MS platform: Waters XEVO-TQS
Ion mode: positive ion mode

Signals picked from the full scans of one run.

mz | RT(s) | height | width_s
500.557 | 675 | 8.1e5 | 16
119.964 | 675 | 6.1e5 | 51
118.363 | 678 | 1.6e6 | 57
231.018 | 678 | 1.4e6 | 38
149.343 | 678 | 9.2e5 | 16
494.092 | 678 | 6.7e5 | 19
190.757 | 678 | 6.3e5 | 16
528.080 | 678 | 5.4e5 | 22
457.095 | 678 | 5.1e5 | 28
438.917 | 678 | 5.0e5 | 25
521.039 | 678 | 4.7e5 | 22
506.126 | 681 | 1.1e6 | 16
465.992 | 681 | 8.6e5 | 70
149.023 | 685 | 1.4e6 | 22
493.132 | 685 | 1.2e6 | 70
150.047 | 685 | 1.0e6 | 16
429.636 | 685 | 1.0e6 | 22
190.949 | 685 | 8.3e5 | 108
191.141 | 685 | 6.9e5 | 76
358.842 | 685 | 6.8e5 | 35
167.074 | 688 | 1.5e6 | 16
231.210 | 688 | 1.5e6 | 66
394.559 | 688 | 1.1e6 | 60
396.095 | 688 | 6.3e5 | 32
430.276 | 688 | 6.2e5 | 25
358.714 | 688 | 5.5e5 | 35
359.291 | 688 | 5.2e5 | 32
395.327 | 691 | 2.0e6 | 22
359.163 | 691 | 7.9e5 | 38
507.854 | 691 | 7.4e5 | 22
190.821 | 691 | 6.5e5 | 41
437.061 | 691 | 6.2e5 | 35
514.895 | 691 | 4.7e5 | 25
395.647 | 691 | 3.9e5 | 47
492.492 | 691 | 3.7e5 | 28
394.687 | 694 | 1.4e6 | 32
166.882 | 694 | 1.3e6 | 22
278.960 | 694 | 5.2e5 | 25
436.036 | 694 | 5.1e5 | 22
423.363 | 694 | 2.9e5 | 22
166.690 | 697 | 1.3e6 | 35
422.915 | 697 | 7.8e5 | 32
429.700 | 697 | 6.5e5 | 54
279.024 | 697 | 5.4e5 | 41
422.467 | 697 | 4.3e5 | 22
505.805 | 697 | 3.5e5 | 25
394.943 | 700 | 1.5e6 | 76
394.623 | 700 | 1.2e6 | 60
119.643 | 700 | 4.3e5 | 32
429.828 | 704 | 8.9e5 | 25
395.903 | 704 | 6.8e5 | 22
500.941 | 704 | 6.7e5 | 89
514.767 | 704 | 4.0e5 | 22
493.004 | 707 | 1.1e6 | 25
231.338 | 707 | 9.3e5 | 41
396.159 | 707 | 5.3e5 | 19
358.522 | 707 | 4.4e5 | 22
359.034 | 707 | 4.1e5 | 51
493.068 | 710 | 1.4e6 | 28
149.151 | 710 | 1.3e6 | 32
278.768 | 710 | 7.9e5 | 51
190.885 | 710 | 7.7e5 | 76
119.003 | 710 | 7.6e5 | 22
385.534 | 710 | 6.5e5 | 19
423.299 | 710 | 4.0e5 | 35
492.812 | 713 | 9.9e5 | 35
422.851 | 713 | 7.8e5 | 25
429.956 | 713 | 7.3e5 | 38
395.455 | 713 | 5.6e5 | 51
385.982 | 713 | 5.3e5 | 38
599.194 | 713 | 4.7e5 | 32
492.940 | 716 | 1.5e6 | 19
395.007 | 716 | 1.3e6 | 25
148.575 | 716 | 1.1e6 | 28
500.877 | 716 | 8.9e5 | 28
139.998 | 716 | 5.9e5 | 22
466.632 | 716 | 4.8e5 | 35
448.710 | 716 | 4.2e5 | 51
358.714 | 719 | 1.5e6 | 16
422.339 | 719 | 1.4e6 | 25
149.087 | 719 | 1.1e6 | 60
166.562 | 719 | 8.3e5 | 146
278.896 | 719 | 7.8e5 | 44
564.949 | 719 | 7.0e5 | 16
231.850 | 719 | 6.5e5 | 28
278.704 | 719 | 4.9e5 | 25
501.069 | 719 | 4.8e5 | 35
563.605 | 719 | 4.7e5 | 28
421.955 | 722 | 1.9e6 | 38
421.827 | 722 | 1.8e6 | 16
358.842 | 722 | 1.0e6 | 51
508.174 | 722 | 1.0e6 | 38
438.981 | 722 | 7.8e5 | 32
507.598 | 722 | 7.4e5 | 41
278.832 | 722 | 6.9e5 | 35
422.531 | 722 | 5.9e5 | 28
456.903 | 722 | 5.2e5 | 25
430.084 | 722 | 4.9e5 | 38
180.707 | 722 | 3.8e5 | 22
505.934 | 726 | 4.3e5 | 38
279.152 | 729 | 1.0e6 | 28
493.260 | 729 | 8.1e5 | 41
505.549 | 729 | 5.1e5 | 25
514.831 | 729 | 5.1e5 | 44
395.327 | 732 | 1.4e6 | 41
359.163 | 732 | 8.7e5 | 28
492.556 | 732 | 6.1e5 | 79
505.742 | 732 | 5.6e5 | 25
230.698 | 735 | 2.0e6 | 16
119.964 | 738 | 9.7e5 | 60
407.873 | 738 | 6.1e5 | 76
278.960 | 738 | 5.7e5 | 51
139.742 | 738 | 4.0e5 | 41
465.480 | 738 | 3.4e5 | 16
148.959 | 741 | 1.2e6 | 47
166.818 | 741 | 1.2e6 | 32
358.778 | 741 | 1.1e6 | 32
149.087 | 741 | 1.1e6 | 47
119.772 | 741 | 7.2e5 | 63
438.597 | 741 | 6.6e5 | 25
456.967 | 741 | 4.9e5 | 25
456.711 | 741 | 3.5e5 | 25
395.135 | 745 | 1.8e6 | 28
530.257 | 745 | 1.1e6 | 19
119.515 | 745 | 6.5e5 | 28
178.851 | 745 | 5.8e5 | 25
191.205 | 745 | 5.4e5 | 123
466.248 | 748 | 1.5e6 | 25
423.107 | 748 | 7.7e5 | 28
191.141 | 748 | 7.1e5 | 22
150.111 | 748 | 6.6e5 | 22
230.954 | 751 | 1.6e6 | 25
421.507 | 751 | 1.2e6 | 9
167.202 | 751 | 1.1e6 | 28
231.338 | 751 | 8.3e5 | 22
369.916 | 751 | 5.7e5 | 35
119.579 | 751 | 5.5e5 | 28
422.659 | 751 | 5.4e5 | 44
423.235 | 751 | 5.0e5 | 28
318.837 | 751 | 4.4e5 | 22
118.299 | 754 | 3.0e6 | 63
395.199 | 754 | 1.7e6 | 38
430.148 | 754 | 1.1e6 | 19
230.570 | 754 | 1.0e6 | 41
358.971 | 754 | 8.6e5 | 25
507.854 | 754 | 7.9e5 | 25
465.672 | 757 | 1.1e6 | 13
396.223 | 757 | 8.3e5 | 22
422.851 | 757 | 5.6e5 | 41
528.784 | 757 | 4.8e5 | 22
139.870 | 757 | 4.6e5 | 22
429.892 | 757 | 4.1e5 | 73
149.023 | 760 | 1.7e6 | 63
465.544 | 760 | 1.2e6 | 22
190.885 | 760 | 9.4e5 | 13
190.757 | 760 | 8.5e5 | 63
166.626 | 760 | 8.3e5 | 25
508.942 | 760 | 6.9e5 | 19
514.511 | 760 | 5.3e5 | 38
493.900 | 760 | 3.0e5 | 19
492.620 | 764 | 1.0e6 | 35
166.690 | 764 | 9.2e5 | 47
385.918 | 764 | 7.6e5 | 47
358.522 | 764 | 7.0e5 | 35
230.442 | 764 | 6.9e5 | 13
466.440 | 764 | 6.3e5 | 28
507.790 | 764 | 4.2e5 | 63
430.020 | 767 | 1.2e6 | 25
120.028 | 767 | 1.1e6 | 19
422.723 | 767 | 9.6e5 | 22
358.586 | 767 | 7.6e5 | 38
504.717 | 767 | 5.3e5 | 25
166.498 | 767 | 5.0e5 | 51
430.084 | 767 | 4.7e5 | 32
467.145 | 767 | 4.4e5 | 22
466.888 | 767 | 4.1e5 | 25
149.215 | 770 | 1.3e6 | 41
230.506 | 770 | 1.2e6 | 127
505.997 | 770 | 7.6e5 | 44
260.846 | 770 | 6.2e5 | 35
395.903 | 770 | 5.8e5 | 41
465.608 | 773 | 1.2e6 | 25
191.845 | 773 | 6.0e5 | 19
385.854 | 773 | 5.6e5 | 32
288.817 | 773 | 5.3e5 | 19
120.156 | 773 | 5.2e5 | 85
149.919 | 773 | 4.8e5 | 25
423.875 | 773 | 4.5e5 | 28
429.764 | 773 | 4.2e5 | 22
360.955 | 773 | 3.8e5 | 16
278.704 | 776 | 8.7e5 | 16
493.196 | 776 | 8.5e5 | 76
120.220 | 776 | 7.3e5 | 41
279.088 | 776 | 7.1e5 | 25
396.095 | 776 | 5.6e5 | 25
429.636 | 776 | 5.3e5 | 44
408.001 | 776 | 3.6e5 | 28
167.266 | 779 | 5.9e5 | 41
395.839 | 779 | 5.5e5 | 47
422.275 | 783 | 1.4e6 | 16
313.973 | 783 | 7.9e5 | 9
492.876 | 783 | 7.8e5 | 51
190.821 | 783 | 6.7e5 | 51
508.046 | 783 | 6.4e5 | 25
465.480 | 783 | 5.2e5 | 22
435.140 | 783 | 4.4e5 | 60
429.828 | 786 | 8.3e5 | 38
422.531 | 786 | 8.1e5 | 19
514.639 | 786 | 5.1e5 | 35
164.705 | 786 | 4.9e5 | 25
149.343 | 786 | 4.1e5 | 32
421.827 | 789 | 2.2e6 | 38
148.575 | 789 | 1.0e6 | 25
493.132 | 789 | 7.6e5 | 47
493.324 | 789 | 6.2e5 | 51
395.711 | 789 | 3.9e5 | 32
395.967 | 789 | 2.7e5 | 19
167.010 | 792 | 1.2e6 | 32
139.934 | 792 | 9.2e5 | 41
139.806 | 792 | 6.3e5 | 70
191.077 | 795 | 1.0e6 | 47
492.684 | 795 | 1.0e6 | 28
456.839 | 795 | 4.5e5 | 38
514.959 | 795 | 4.0e5 | 44
492.492 | 798 | 1.1e6 | 51
507.726 | 798 | 9.9e5 | 35
319.157 | 798 | 6.7e5 | 28
231.338 | 798 | 6.0e5 | 35
422.595 | 798 | 5.6e5 | 57
501.005 | 798 | 3.3e5 | 32
395.391 | 802 | 1.2e6 | 25
231.274 | 802 | 1.1e6 | 19
148.511 | 802 | 1.1e6 | 19
465.736 | 802 | 1.0e6 | 57
279.152 | 802 | 8.0e5 | 41
434.756 | 802 | 7.6e5 | 16
507.662 | 802 | 7.5e5 | 25
278.768 | 802 | 7.0e5 | 25
279.216 | 802 | 5.3e5 | 85
167.202 | 805 | 1.2e6 | 16
429.700 | 805 | 1.2e6 | 22
505.934 | 805 | 5.6e5 | 60
456.775 | 805 | 5.3e5 | 19
514.895 | 805 | 5.0e5 | 28
489.611 | 805 | 2.8e5 | 35
467.208 | 808 | 6.1e5 | 19
190.629 | 808 | 5.1e5 | 41
191.717 | 808 | 4.8e5 | 32
507.406 | 808 | 4.2e5 | 32
423.363 | 811 | 1.2e6 | 22
117.531 | 811 | 1.1e6 | 16
465.800 | 814 | 1.2e6 | 25
358.586 | 814 | 1.1e6 | 19
430.212 | 814 | 6.2e5 | 19
500.813 | 814 | 5.9e5 | 25
139.742 | 814 | 5.7e5 | 41
422.915 | 814 | 5.3e5 | 51
278.576 | 817 | 1.1e6 | 28
278.960 | 817 | 9.6e5 | 9
190.885 | 817 | 8.6e5 | 41
429.956 | 817 | 6.8e5 | 44
423.171 | 817 | 6.5e5 | 73
432.900 | 817 | 3.7e5 | 22
120.092 | 821 | 1.3e6 | 19
120.156 | 821 | 1.2e6 | 32
358.714 | 821 | 8.4e5 | 44
423.107 | 821 | 6.2e5 | 44
190.565 | 821 | 4.0e5 | 22
233.194 | 821 | 3.5e5 | 28
230.826 | 824 | 1.6e6 | 19
422.531 | 824 | 1.3e6 | 25
359.099 | 824 | 9.6e5 | 28
149.279 | 824 | 8.9e5 | 76
359.355 | 824 | 7.7e5 | 28
505.549 | 824 | 6.8e5 | 28
466.312 | 824 | 6.2e5 | 158
490.123 | 824 | 5.5e5 | 19
336.952 | 824 | 4.5e5 | 16
394.687 | 827 | 1.1e6 | 32
120.028 | 827 | 7.8e5 | 41
494.220 | 827 | 7.7e5 | 25
166.562 | 827 | 7.4e5 | 41
118.427 | 827 | 6.7e5 | 92
279.088 | 827 | 6.4e5 | 38
396.031 | 827 | 5.9e5 | 51
318.773 | 827 | 5.5e5 | 16
334.135 | 827 | 4.0e5 | 25
527.952 | 827 | 3.8e5 | 41
465.928 | 830 | 7.0e5 | 28
278.896 | 830 | 5.3e5 | 38
493.644 | 830 | 3.9e5 | 22
563.925 | 830 | 2.9e5 | 25
149.087 | 833 | 1.4e6 | 22
199.846 | 833 | 8.2e5 | 25
199.782 | 833 | 6.3e5 | 19
288.945 | 833 | 6.1e5 | 19
437.189 | 833 | 6.0e5 | 25
122.140 | 833 | 5.2e5 | 25
199.718 | 836 | 6.1e5 | 51
421.443 | 836 | 3.7e5 | 22
367.036 | 836 | 3.0e5 | 35
466.184 | 840 | 1.1e6 | 51
166.498 | 840 | 8.6e5 | 47
493.068 | 840 | 8.0e5 | 38
167.266 | 840 | 7.7e5 | 22
466.376 | 840 | 5.3e5 | 35
514.895 | 840 | 5.0e5 | 16
507.726 | 840 | 3.9e5 | 28
148.767 | 843 | 1.1e6 | 70
191.013 | 843 | 6.7e5 | 117
230.954 | 846 | 1.2e6 | 22
492.620 | 846 | 5.5e5 | 35
395.967 | 846 | 5.1e5 | 32
119.708 | 849 | 6.9e5 | 57
190.757 | 849 | 6.9e5 | 35
492.812 | 849 | 6.2e5 | 38
493.132 | 849 | 4.5e5 | 22
149.663 | 849 | 4.2e5 | 47
227.753 | 849 | 3.3e5 | 22
395.199 | 852 | 1.5e6 | 16
149.215 | 852 | 1.1e6 | 41
429.764 | 852 | 7.9e5 | 16
466.696 | 852 | 6.5e5 | 16
422.915 | 852 | 5.8e5 | 25
190.885 | 852 | 5.5e5 | 54
358.586 | 852 | 5.2e5 | 19
139.870 | 852 | 4.6e5 | 38
465.672 | 852 | 4.6e5 | 54
231.082 | 855 | 2.1e6 | 19
230.506 | 855 | 1.2e6 | 22
408.257 | 855 | 6.7e5 | 22
120.220 | 855 | 6.4e5 | 54
139.678 | 855 | 5.4e5 | 41
119.067 | 855 | 4.0e5 | 35
148.703 | 859 | 1.5e6 | 16
190.821 | 859 | 1.2e6 | 28
359.163 | 859 | 1.1e6 | 57
493.196 | 859 | 9.2e5 | 41
423.043 | 859 | 6.1e5 | 22
422.659 | 859 | 5.6e5 | 28
230.698 | 862 | 1.8e6 | 13
166.882 | 862 | 1.2e6 | 70
466.056 | 862 | 1.0e6 | 41
514.703 | 862 | 7.3e5 | 19
140.126 | 862 | 6.9e5 | 108
508.046 | 862 | 6.4e5 | 22
430.852 | 862 | 5.9e5 | 28
432.644 | 862 | 3.4e5 | 22
422.339 | 865 | 1.7e6 | 28
230.890 | 865 | 1.1e6 | 35
395.839 | 865 | 4.9e5 | 44
231.210 | 868 | 1.9e6 | 13
166.754 | 868 | 1.3e6 | 47
230.634 | 868 | 1.0e6 | 16
139.742 | 868 | 9.2e5 | 41
465.864 | 868 | 8.9e5 | 19
119.836 | 868 | 8.8e5 | 16
198.694 | 868 | 5.4e5 | 19
230.570 | 871 | 1.1e6 | 41
493.068 | 871 | 1.0e6 | 16
490.444 | 871 | 4.7e5 | 28
394.559 | 874 | 1.2e6 | 16
140.062 | 874 | 7.7e5 | 73
432.388 | 874 | 6.3e5 | 32
359.611 | 874 | 5.9e5 | 19
148.511 | 874 | 4.7e5 | 41
279.344 | 878 | 9.4e5 | 16
395.583 | 878 | 8.0e5 | 19
191.077 | 878 | 7.3e5 | 38
166.562 | 881 | 2.0e6 | 16
422.147 | 881 | 1.8e6 | 77
190.757 | 881 | 9.5e5 | 13
166.690 | 881 | 8.8e5 | 16
493.260 | 884 | 9.9e5 | 82
492.876 | 887 | 9.4e5 | 16
395.007 | 890 | 1.7e6 | 32
421.699 | 893 | 1.6e6 | 25
421.635 | 893 | 1.4e6 | 32
399.296 | 896 | 2.9e6 | 16
422.211 | 896 | 2.4e6 | 22
421.955 | 896 | 2.2e6 | 74
394.815 | 896 | 1.7e6 | 32
421.891 | 896 | 1.5e6 | 41
422.275 | 896 | 1.3e6 | 28
343.929 | 896 | 1.1e6 | 25
269.103 | 896 | 1.1e6 | 25
422.083 | 900 | 1.9e6 | 90
394.879 | 900 | 1.8e6 | 32
395.263 | 900 | 1.7e6 | 16
395.199 | 900 | 1.6e6 | 32
148.895 | 900 | 1.4e6 | 54
395.071 | 900 | 1.3e6 | 41
166.946 | 903 | 2.1e6 | 19
148.639 | 903 | 1.5e6 | 22
391.039 | 906 | 4.6e6 | 9
390.719 | 906 | 3.2e6 | 13
253.101 | 906 | 2.0e6 | 83
278.640 | 906 | 1.6e6 | 30
148.831 | 906 | 1.6e6 | 35
347.961 | 909 | 4.6e6 | 9
